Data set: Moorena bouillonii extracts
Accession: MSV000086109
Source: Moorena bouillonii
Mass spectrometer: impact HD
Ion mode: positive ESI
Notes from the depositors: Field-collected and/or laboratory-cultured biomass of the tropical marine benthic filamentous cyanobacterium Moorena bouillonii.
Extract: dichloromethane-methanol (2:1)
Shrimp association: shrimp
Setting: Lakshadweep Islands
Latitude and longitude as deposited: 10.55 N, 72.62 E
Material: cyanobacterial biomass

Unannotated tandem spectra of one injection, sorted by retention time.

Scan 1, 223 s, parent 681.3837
| M/Z | RelativeIntensity |
| ---: | ---: |
| 215.0714 | 0.6 |
| 251.1114 | 2.5 |
| 279.1444 | 3.1 |
| 280.1492 | 0.5 |
| 425.2092 | 18.9 |
| 426.2120 | 3.9 |
| 427.2162 | 0.8 |
| 439.2237 | 0.6 |
| 507.2902 | 5.8 |
| 508.2934 | 1.8 |
| 591.2593 | 2.7 |
| 592.2621 | 1.3 |
| 665.2988 | 0.5 |
| 681.3834 | 100.0 |

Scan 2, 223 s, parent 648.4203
| M/Z | RelativeIntensity |
| ---: | ---: |
| 156.0799 | 1.8 |
| 197.0600 | 1.0 |
| 224.1488 | 5.7 |
| 225.1520 | 1.1 |
| 246.1317 | 1.3 |
| 252.1051 | 1.5 |
| 252.1452 | 1.1 |
| 253.0919 | 3.4 |
| 262.1280 | 18.2 |
| 263.1324 | 3.2 |
| 294.1565 | 3.9 |
| 310.1878 | 3.8 |
| 376.2026 | 20.8 |
| 377.2067 | 4.7 |
| 380.1976 | 3.8 |
| 395.2446 | 2.7 |
| 408.2295 | 16.8 |
| 409.2354 | 3.8 |
| 474.2914 | 1.3 |
| 493.2848 | 2.0 |
| 503.3071 | 10.4 |
| 504.3108 | 2.9 |
| 535.3326 | 8.3 |
| 536.3394 | 3.1 |
| 616.3954 | 8.8 |
| 617.3958 | 3.2 |
| 646.4041 | 8.7 |
| 648.4200 | 100.0 |

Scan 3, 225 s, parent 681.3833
| M/Z | RelativeIntensity |
| ---: | ---: |
| 251.1114 | 2.8 |
| 279.1447 | 3.5 |
| 425.2094 | 19.0 |
| 426.2135 | 3.8 |
| 427.2145 | 0.6 |
| 507.2906 | 5.7 |
| 508.2952 | 1.8 |
| 591.2589 | 0.9 |
| 681.3829 | 100.0 |

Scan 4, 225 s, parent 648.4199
| M/Z | RelativeIntensity |
| ---: | ---: |
| 197.0606 | 0.9 |
| 224.1491 | 6.1 |
| 225.1517 | 0.8 |
| 246.1319 | 1.4 |
| 252.1049 | 1.3 |
| 253.0911 | 3.2 |
| 262.1281 | 20.2 |
| 263.1315 | 2.9 |
| 294.1561 | 4.4 |
| 295.1614 | 0.9 |
| 310.1881 | 2.0 |
| 324.1688 | 1.0 |
| 376.2022 | 20.8 |
| 377.2064 | 5.1 |
| 380.1968 | 3.9 |
| 395.2449 | 1.2 |
| 408.2295 | 18.6 |
| 409.2336 | 4.7 |
| 474.2910 | 1.3 |
| 493.2858 | 1.4 |
| 503.3058 | 10.5 |
| 504.3094 | 3.1 |
| 535.3336 | 9.2 |
| 536.3342 | 2.7 |
| 616.3934 | 10.1 |
| 617.3961 | 3.5 |
| 646.4047 | 3.5 |
| 648.4200 | 100.0 |

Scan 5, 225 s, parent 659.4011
| M/Z | RelativeIntensity |
| ---: | ---: |
| 75.0110 | 9.2 |
| 85.0339 | 10.3 |
| 99.0146 | 35.6 |
| 101.0311 | 13.8 |
| 109.0726 | 7.7 |
| 111.0168 | 37.5 |
| 115.0483 | 34.7 |
| 123.0910 | 8.0 |
| 133.0769 | 6.5 |
| 137.1078 | 11.0 |
| 143.0463 | 100.0 |
| 144.0505 | 7.6 |
| 147.0933 | 16.0 |
| 151.0882 | 6.2 |
| 155.0844 | 12.6 |
| 161.1113 | 19.1 |
| 165.1065 | 9.6 |
| 169.0653 | 5.5 |
| 175.0761 | 14.4 |
| 189.1084 | 6.3 |
| 193.1032 | 21.4 |
| 207.1207 | 14.3 |
| 211.1157 | 12.6 |
| 221.1375 | 29.0 |
| 225.1322 | 20.8 |
| 229.1271 | 13.6 |
| 239.1488 | 9.4 |
| 257.1608 | 20.2 |

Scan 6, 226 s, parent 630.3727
| M/Z | RelativeIntensity |
| ---: | ---: |
| 100.0824 | 2.2 |
| 138.1035 | 4.8 |
| 196.1517 | 4.4 |
| 224.1485 | 100.0 |
| 225.1517 | 54.7 |
| 226.1539 | 6.1 |
| 246.1321 | 3.3 |
| 253.0544 | 11.4 |
| 255.0713 | 2.8 |
| 276.1070 | 2.7 |
| 279.1196 | 2.4 |
| 355.2502 | 2.9 |
| 377.2308 | 3.3 |
| 380.1621 | 15.4 |
| 381.1656 | 3.2 |
| 382.1765 | 3.0 |
| 390.1811 | 6.7 |
| 392.2359 | 3.5 |
| 477.2896 | 4.5 |
| 493.2485 | 12.3 |
| 494.2525 | 3.7 |
| 495.2627 | 2.8 |
| 517.2866 | 4.0 |
| 595.4148 | 2.1 |
| 630.3723 | 87.4 |

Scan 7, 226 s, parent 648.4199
| M/Z | RelativeIntensity |
| ---: | ---: |
| 197.0605 | 1.2 |
| 224.1486 | 7.4 |
| 225.1520 | 1.1 |
| 246.1324 | 2.3 |
| 252.1070 | 1.5 |
| 253.0908 | 4.5 |
| 262.1281 | 23.0 |
| 263.1317 | 3.3 |
| 264.1417 | 1.1 |
| 294.1565 | 4.8 |
| 310.1878 | 1.3 |
| 324.1692 | 1.3 |
| 376.2027 | 28.5 |
| 377.2067 | 6.0 |
| 378.2112 | 0.9 |
| 380.1974 | 4.3 |
| 408.2297 | 23.0 |
| 409.2332 | 5.3 |
| 474.2908 | 1.1 |
| 493.2862 | 1.6 |
| 503.3073 | 11.0 |
| 504.3098 | 3.3 |
| 535.3344 | 9.4 |
| 536.3353 | 2.8 |
| 616.3933 | 10.3 |
| 617.3950 | 4.0 |
| 646.4041 | 2.0 |
| 648.4200 | 100.0 |

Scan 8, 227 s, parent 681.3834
| M/Z | RelativeIntensity |
| ---: | ---: |
| 251.1109 | 2.4 |
| 279.1449 | 2.9 |
| 425.2093 | 16.5 |
| 426.2131 | 4.1 |
| 507.2908 | 5.9 |
| 508.2953 | 1.5 |
| 681.3826 | 100.0 |

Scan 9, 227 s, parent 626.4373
| M/Z | RelativeIntensity |
| ---: | ---: |
| 224.1482 | 100.0 |
| 225.1516 | 14.2 |
| 623.0311 | 14.2 |
| 624.0346 | 3.9 |

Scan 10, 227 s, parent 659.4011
| M/Z | RelativeIntensity |
| ---: | ---: |
| 75.0112 | 11.4 |
| 85.0332 | 11.8 |
| 95.0558 | 6.5 |
| 99.0146 | 33.6 |
| 101.0308 | 19.5 |
| 109.0733 | 6.6 |
| 111.0168 | 43.2 |
| 115.0481 | 32.7 |
| 123.0909 | 6.5 |
| 133.0760 | 5.9 |
| 137.1082 | 12.4 |
| 143.0466 | 100.0 |
| 144.0497 | 6.9 |
| 147.0935 | 19.9 |
| 151.0889 | 8.7 |
| 155.0841 | 14.8 |
| 161.1107 | 20.5 |
| 165.1055 | 9.6 |
| 169.0644 | 6.7 |
| 175.0760 | 19.6 |
| 193.1037 | 21.8 |
| 207.1204 | 12.5 |
| 211.1157 | 15.9 |
| 221.1375 | 26.8 |
| 225.1322 | 17.0 |
| 229.1284 | 11.4 |
| 239.1496 | 11.5 |
| 257.1609 | 21.4 |

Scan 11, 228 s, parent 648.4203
| M/Z | RelativeIntensity |
| ---: | ---: |
| 180.1183 | 1.1 |
| 197.0599 | 1.1 |
| 224.1485 | 7.7 |
| 225.1520 | 1.1 |
| 246.1314 | 2.1 |
| 252.1075 | 1.9 |
| 253.0911 | 4.1 |
| 262.1278 | 23.4 |
| 263.1313 | 3.2 |
| 264.1417 | 1.0 |
| 294.1559 | 4.2 |
| 324.1682 | 1.6 |
| 376.2023 | 28.2 |
| 377.2061 | 6.4 |
| 378.2102 | 1.0 |
| 380.1963 | 4.1 |
| 408.2298 | 23.9 |
| 409.2331 | 5.9 |
| 474.2896 | 1.2 |
| 493.2835 | 1.5 |
| 503.3065 | 11.2 |
| 504.3089 | 3.5 |
| 535.3332 | 9.7 |
| 536.3372 | 3.0 |
| 616.3926 | 9.4 |
| 617.3962 | 3.6 |
| 646.4031 | 0.9 |
| 648.4195 | 100.0 |

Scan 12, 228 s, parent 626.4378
| M/Z | RelativeIntensity |
| ---: | ---: |
| 224.1482 | 100.0 |
| 225.1517 | 14.6 |
| 623.0318 | 11.7 |
| 624.0333 | 3.3 |

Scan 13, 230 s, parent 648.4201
| M/Z | RelativeIntensity |
| ---: | ---: |
| 180.1184 | 0.9 |
| 197.0600 | 1.1 |
| 224.1484 | 7.2 |
| 225.1516 | 1.2 |
| 246.1320 | 2.0 |
| 252.1060 | 1.5 |
| 253.0910 | 4.2 |
| 262.1280 | 24.2 |
| 263.1315 | 3.4 |
| 264.1412 | 0.8 |
| 294.1556 | 4.5 |
| 324.1688 | 1.3 |
| 376.2022 | 28.7 |
| 377.2064 | 6.6 |
| 378.2102 | 0.8 |
| 380.1970 | 4.1 |
| 381.2016 | 1.0 |
| 408.2299 | 23.3 |
| 409.2330 | 5.4 |
| 474.2895 | 1.2 |
| 493.2859 | 1.7 |
| 503.3060 | 11.2 |
| 504.3088 | 3.6 |
| 535.3333 | 9.6 |
| 536.3361 | 3.2 |
| 616.3928 | 9.7 |
| 617.3965 | 3.8 |
| 648.4198 | 100.0 |

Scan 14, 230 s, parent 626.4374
| M/Z | RelativeIntensity |
| ---: | ---: |
| 152.0481 | 2.0 |
| 224.1485 | 100.0 |
| 225.1516 | 14.8 |
| 623.0311 | 11.7 |
| 624.0337 | 3.4 |

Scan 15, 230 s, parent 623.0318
| M/Z | RelativeIntensity |
| ---: | ---: |
| 152.0475 | 2.0 |
| 224.1485 | 100.0 |
| 225.1514 | 9.7 |
| 289.9313 | 2.0 |
| 331.9436 | 4.5 |
| 351.9519 | 3.3 |
| 393.9641 | 7.6 |
| 413.9708 | 5.4 |
| 415.9669 | 5.1 |
| 455.9830 | 7.2 |
| 457.9796 | 2.4 |
| 475.9891 | 8.1 |
| 477.9859 | 14.2 |
| 540.0042 | 40.1 |
| 541.0070 | 4.8 |
| 558.0151 | 12.8 |
| 594.4102 | 2.1 |
| 623.0323 | 48.4 |

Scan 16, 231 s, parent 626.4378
| M/Z | RelativeIntensity |
| ---: | ---: |
| 224.1485 | 100.0 |
| 225.1518 | 15.2 |
| 541.0065 | 2.5 |
| 623.0312 | 17.8 |
| 624.0334 | 4.8 |

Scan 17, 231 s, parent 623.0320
| M/Z | RelativeIntensity |
| ---: | ---: |
| 224.1483 | 100.0 |
| 225.1516 | 9.1 |
| 289.9311 | 3.3 |
| 331.9448 | 6.7 |
| 351.9522 | 4.2 |
| 393.9640 | 12.5 |
| 413.9714 | 7.4 |
| 415.9666 | 8.3 |
| 455.9831 | 10.9 |
| 457.9781 | 3.1 |
| 475.9899 | 12.6 |
| 477.9856 | 21.1 |
| 540.0038 | 60.5 |
| 541.0063 | 7.0 |
| 558.0145 | 19.2 |
| 623.0314 | 77.1 |

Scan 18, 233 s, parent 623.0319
| M/Z | RelativeIntensity |
| ---: | ---: |
| 224.1485 | 79.9 |
| 225.1517 | 8.8 |
| 289.9304 | 6.4 |
| 290.9136 | 3.6 |
| 291.9271 | 4.1 |
| 331.9440 | 11.4 |
| 351.9526 | 7.8 |
| 373.9565 | 4.3 |
| 393.9637 | 22.1 |
| 395.9608 | 3.8 |
| 413.9708 | 14.2 |
| 415.9659 | 11.0 |
| 455.9828 | 18.6 |
| 457.9782 | 6.0 |
| 475.9893 | 20.4 |
| 477.9857 | 32.6 |
| 478.9831 | 3.9 |
| 540.0043 | 86.3 |
| 541.0065 | 10.0 |
| 558.0153 | 29.3 |
| 623.0324 | 100.0 |

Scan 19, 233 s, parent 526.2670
| M/Z | RelativeIntensity |
| ---: | ---: |
| 102.0627 | 5.3 |
| 114.0288 | 6.8 |
| 130.0607 | 7.1 |
| 146.0580 | 100.0 |
| 156.0791 | 4.8 |
| 162.0908 | 17.7 |
| 184.0781 | 6.5 |
| 198.0941 | 85.8 |
| 199.0975 | 9.2 |
| 226.0912 | 33.1 |
| 396.2596 | 23.1 |
| 398.2534 | 8.2 |
| 412.2558 | 44.2 |
| 413.2574 | 6.9 |
| 414.2587 | 10.8 |
| 424.2538 | 9.1 |
| 432.2388 | 28.7 |
| 433.2413 | 6.1 |
| 434.2339 | 22.0 |
| 440.2543 | 15.2 |
| 448.2341 | 11.0 |
| 450.2352 | 7.9 |
| 460.2340 | 12.4 |
| 462.2321 | 6.3 |
| 466.2456 | 6.6 |
| 476.2298 | 5.3 |
| 492.2605 | 11.1 |
| 494.2583 | 8.4 |

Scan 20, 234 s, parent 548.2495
| M/Z | RelativeIntensity |
| ---: | ---: |
| 153.0300 | 20.5 |
| 156.0799 | 4.0 |
| 164.0473 | 12.9 |
| 174.0915 | 4.1 |
| 180.0793 | 9.7 |
| 184.0757 | 3.3 |
| 186.0921 | 10.2 |
| 198.0942 | 42.3 |
| 199.0986 | 5.7 |
| 208.0774 | 7.6 |
| 220.0783 | 16.2 |
| 224.0738 | 5.8 |
| 238.0889 | 3.0 |
| 280.1033 | 100.0 |
| 281.1059 | 11.3 |
| 376.2770 | 4.5 |
| 412.2549 | 35.8 |
| 413.2609 | 7.9 |
| 414.2541 | 10.0 |
| 430.2662 | 10.2 |
| 431.2711 | 3.7 |
| 448.2327 | 4.7 |
| 494.2632 | 7.5 |
| 495.2672 | 3.0 |
| 512.2735 | 6.6 |
| 513.2767 | 3.2 |
| 514.2690 | 3.7 |
| 548.2481 | 3.2 |

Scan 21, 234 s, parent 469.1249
| M/Z | RelativeIntensity |
| ---: | ---: |
| 81.0376 | 2.8 |
| 95.0554 | 2.6 |
| 105.0428 | 2.1 |
| 119.0222 | 3.0 |
| 136.9962 | 100.0 |
| 138.0006 | 8.0 |
| 145.0825 | 2.2 |
| 151.0500 | 2.5 |
| 179.0470 | 2.7 |
| 198.0934 | 9.1 |
| 209.0751 | 2.1 |
| 277.1268 | 2.7 |
| 347.1271 | 12.8 |
| 348.1294 | 2.3 |
| 351.1391 | 2.4 |
| 365.1378 | 5.8 |
| 368.2250 | 5.7 |
| 369.2357 | 3.5 |
| 370.2255 | 12.7 |
| 379.1600 | 8.2 |
| 381.1788 | 2.4 |
| 383.1105 | 2.1 |
| 396.2165 | 2.3 |
| 397.1682 | 6.0 |
| 406.2053 | 3.5 |
| 433.1458 | 9.7 |
| 434.1511 | 3.5 |
| 435.1458 | 8.0 |

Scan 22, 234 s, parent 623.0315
| M/Z | RelativeIntensity |
| ---: | ---: |
| 224.1485 | 18.7 |
| 269.9243 | 4.1 |
| 287.9359 | 4.1 |
| 289.9316 | 6.6 |
| 290.9158 | 4.6 |
| 291.9281 | 3.7 |
| 331.9440 | 11.7 |
| 333.9409 | 3.8 |
| 351.9505 | 7.8 |
| 353.9478 | 4.8 |
| 373.9571 | 3.7 |
| 393.9644 | 20.5 |
| 395.9599 | 4.4 |
| 413.9709 | 12.5 |
| 415.9669 | 12.7 |
| 455.9830 | 18.9 |
| 457.9798 | 5.1 |
| 475.9892 | 21.0 |
| 477.9854 | 35.8 |
| 478.9845 | 4.0 |
| 540.0040 | 89.9 |
| 541.0059 | 8.4 |
| 558.0154 | 27.9 |
| 559.0187 | 3.8 |
| 623.0314 | 100.0 |

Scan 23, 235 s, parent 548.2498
| M/Z | RelativeIntensity |
| ---: | ---: |
| 153.0298 | 28.4 |
| 156.0797 | 7.3 |
| 164.0466 | 21.4 |
| 166.0615 | 5.1 |
| 174.0919 | 4.8 |
| 180.0792 | 15.6 |
| 184.0753 | 6.0 |
| 186.0933 | 10.2 |
| 198.0945 | 38.8 |
| 199.0965 | 3.6 |
| 200.1098 | 4.5 |
| 208.0768 | 16.0 |
| 220.0781 | 18.1 |
| 224.0731 | 7.4 |
| 280.1033 | 100.0 |
| 281.1069 | 15.6 |
| 376.2773 | 7.3 |
| 412.2543 | 50.4 |
| 413.2586 | 10.6 |
| 414.2532 | 14.9 |
| 430.2688 | 10.0 |
| 432.2679 | 3.4 |
| 448.2311 | 5.9 |
| 450.2322 | 4.3 |
| 494.2614 | 11.5 |
| 496.2616 | 4.7 |
| 512.2734 | 7.9 |
| 514.2069 | 3.6 |

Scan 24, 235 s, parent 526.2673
| M/Z | RelativeIntensity |
| ---: | ---: |
| 102.0633 | 11.2 |
| 130.0608 | 12.1 |
| 146.0579 | 100.0 |
| 147.0608 | 7.3 |
| 162.0908 | 28.4 |
| 198.0940 | 81.2 |
| 199.0973 | 9.3 |
| 226.0916 | 26.8 |
| 396.2592 | 28.4 |
| 397.2616 | 9.0 |
| 398.2549 | 9.9 |
| 406.2036 | 10.0 |
| 412.2553 | 63.0 |
| 413.2591 | 12.3 |
| 414.2559 | 18.9 |
| 424.2562 | 13.1 |
| 432.2372 | 38.0 |
| 433.2419 | 14.7 |
| 434.2357 | 28.8 |
| 440.2515 | 17.9 |
| 442.2506 | 8.0 |
| 448.2327 | 21.0 |
| 450.2320 | 9.3 |
| 460.2334 | 23.3 |
| 462.2307 | 10.8 |
| 476.2267 | 7.9 |
| 492.2611 | 8.9 |
| 494.2599 | 12.8 |

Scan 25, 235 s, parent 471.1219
| M/Z | RelativeIntensity |
| ---: | ---: |
| 95.0545 | 4.6 |
| 136.9965 | 100.0 |
| 138.0008 | 6.7 |
| 161.0763 | 3.2 |
| 181.0268 | 2.2 |
| 198.0923 | 3.9 |
| 199.0986 | 2.0 |
| 205.1068 | 2.6 |
| 347.1282 | 7.8 |
| 348.1364 | 3.6 |
| 349.1247 | 3.4 |
| 357.1311 | 4.0 |
| 365.1432 | 3.3 |
| 379.1549 | 2.8 |
| 397.1680 | 3.6 |
| 403.1152 | 2.1 |
| 404.1913 | 11.3 |
| 433.1442 | 8.0 |
| 434.1458 | 2.7 |
| 435.1415 | 10.3 |
| 440.1666 | 3.5 |

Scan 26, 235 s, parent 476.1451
| M/Z | RelativeIntensity |
| ---: | ---: |
| 120.0174 | 2.0 |
| 136.9964 | 7.4 |
| 139.0129 | 7.0 |
| 308.2495 | 2.3 |
| 368.2128 | 5.2 |
| 370.2428 | 3.6 |
| 372.2405 | 2.9 |
| 396.3033 | 100.0 |
| 397.3068 | 15.1 |
| 398.2743 | 4.2 |
| 398.3099 | 2.6 |
| 404.1896 | 69.0 |
| 405.1943 | 11.9 |
| 406.1896 | 18.8 |
| 440.1690 | 34.3 |
| 441.1714 | 8.2 |
| 442.1665 | 21.5 |
| 443.1719 | 2.1 |

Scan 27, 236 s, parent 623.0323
| M/Z | RelativeIntensity |
| ---: | ---: |
| 224.1486 | 8.9 |
| 289.9317 | 6.1 |
| 329.9482 | 3.6 |
| 331.9441 | 10.0 |
| 351.9514 | 6.7 |
| 353.9464 | 4.0 |
| 393.9646 | 18.3 |
| 413.9708 | 14.0 |
| 415.9665 | 10.6 |
| 455.9840 | 15.7 |
| 457.9797 | 4.7 |
| 475.9899 | 18.2 |
| 477.9854 | 31.0 |
| 478.9831 | 3.6 |
| 540.0038 | 85.0 |
| 541.0063 | 9.9 |
| 558.0149 | 27.0 |
| 623.0312 | 100.0 |

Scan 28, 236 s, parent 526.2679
| M/Z | RelativeIntensity |
| ---: | ---: |
| 102.0621 | 9.2 |
| 114.0284 | 7.3 |
| 130.0609 | 10.4 |
| 144.0789 | 7.6 |
| 146.0579 | 100.0 |
| 162.0909 | 31.6 |
| 198.0946 | 74.6 |
| 199.0990 | 8.3 |
| 226.0914 | 27.9 |
| 396.2603 | 27.1 |
| 398.2564 | 11.0 |
| 404.2071 | 12.2 |
| 405.2072 | 7.0 |
| 406.2032 | 25.3 |
| 412.2556 | 52.6 |
| 413.2589 | 12.9 |
| 414.2557 | 14.1 |
| 424.2550 | 14.2 |
| 432.2382 | 35.4 |
| 433.2394 | 7.7 |
| 434.2367 | 23.8 |
| 440.2511 | 20.1 |
| 448.2332 | 15.5 |
| 450.2339 | 9.6 |
| 460.2331 | 12.1 |
| 462.2329 | 8.6 |
| 492.2597 | 9.7 |
| 494.2587 | 11.6 |

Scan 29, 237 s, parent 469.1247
| M/Z | RelativeIntensity |
| ---: | ---: |
| 93.0404 | 6.9 |
| 136.9969 | 100.0 |
| 138.0014 | 5.1 |
| 187.0147 | 4.5 |
| 198.0900 | 8.0 |
| 223.0757 | 5.7 |
| 224.0584 | 4.7 |
| 347.1293 | 9.3 |
| 348.1273 | 4.5 |
| 370.2260 | 11.6 |
| 371.2319 | 9.7 |
| 396.2246 | 5.8 |
| 397.1645 | 4.3 |
| 406.2044 | 4.9 |
| 432.1684 | 4.5 |
| 433.1499 | 14.3 |
| 434.1475 | 4.5 |
| 435.1407 | 8.3 |

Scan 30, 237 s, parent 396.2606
| M/Z | RelativeIntensity |
| ---: | ---: |
| 91.0241 | 4.7 |
| 93.0397 | 6.1 |
| 99.0516 | 4.1 |
| 100.9859 | 16.9 |
| 102.9826 | 5.4 |
| 105.0410 | 6.6 |
| 107.0580 | 5.5 |
| 121.0747 | 8.8 |
| 124.9888 | 3.5 |
| 125.0705 | 8.4 |
| 127.0054 | 3.2 |
| 131.0607 | 12.4 |
| 133.0762 | 3.9 |
| 135.0926 | 2.7 |
| 142.1000 | 2.8 |
| 149.0728 | 9.1 |
| 159.0962 | 2.6 |
| 167.0413 | 2.9 |
| 218.1742 | 6.2 |
| 254.1516 | 27.9 |
| 255.1372 | 100.0 |
| 256.1437 | 19.3 |
| 257.1347 | 30.3 |
| 258.1385 | 3.2 |
| 272.1640 | 22.2 |
| 273.1682 | 3.9 |
| 274.1642 | 5.9 |
| 396.2571 | 6.4 |
